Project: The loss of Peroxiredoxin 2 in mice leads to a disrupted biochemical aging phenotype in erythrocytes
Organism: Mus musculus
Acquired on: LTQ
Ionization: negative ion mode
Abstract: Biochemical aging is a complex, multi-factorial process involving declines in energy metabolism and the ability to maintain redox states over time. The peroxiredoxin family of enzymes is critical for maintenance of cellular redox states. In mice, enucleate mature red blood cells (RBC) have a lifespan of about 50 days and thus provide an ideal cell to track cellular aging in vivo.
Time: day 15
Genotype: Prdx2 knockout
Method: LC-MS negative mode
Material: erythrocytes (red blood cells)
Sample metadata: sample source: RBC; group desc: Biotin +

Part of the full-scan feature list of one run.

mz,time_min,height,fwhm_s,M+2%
583.4,6.08,5.5e3,6,-
304.3,6.08,5.5e3,9,-
437.6,6.08,5.0e3,6,-
377.2,6.08,4.9e3,6,-
408.2,6.08,4.9e3,2,-
795.3,6.08,4.4e3,5,-
385.5,6.08,4.2e3,9,-
843.3,6.08,4.2e3,2,-
337.7,6.08,3.7e3,4,-
436.4,6.08,2.5e3,3,-
804.9,6.09,1.2e4,6,-
650.7,6.09,8.7e3,23,-
265.3,6.09,7.6e3,6,-
840.4,6.09,7.1e3,2,-
595.9,6.09,5.4e3,2,-
596.7,6.09,5.1e3,3,-
428.0,6.09,5.0e3,5,-
371.7,6.09,4.9e3,2,-
775.6,6.09,4.9e3,10,-
733.4,6.09,4.7e3,4,-
580.3,6.09,4.4e3,3,-
705.5,6.09,4.2e3,3,-
655.2,6.09,2.4e3,3,-
381.4,6.09,1.4e4,11,-
106.0,6.09,1.3e4,3,-
396.5,6.09,1.1e4,4,-
395.4,6.09,8.3e3,6,-
222.1,6.09,6.7e3,9,-
154.2,6.09,6.7e3,7,-
819.2,6.09,6.2e3,4,-
218.2,6.09,5.8e3,12,-
732.6,6.09,5.4e3,12,-
427.5,6.09,5.3e3,8,-
110.2,6.09,4.3e3,17,-
711.5,6.09,2.5e3,3,-
264.2,6.10,1.1e4,9,-
177.2,6.10,1.1e4,14,-
863.0,6.10,9.6e3,4,-
355.0,6.10,9.5e3,6,-
351.3,6.10,8.9e3,8,-
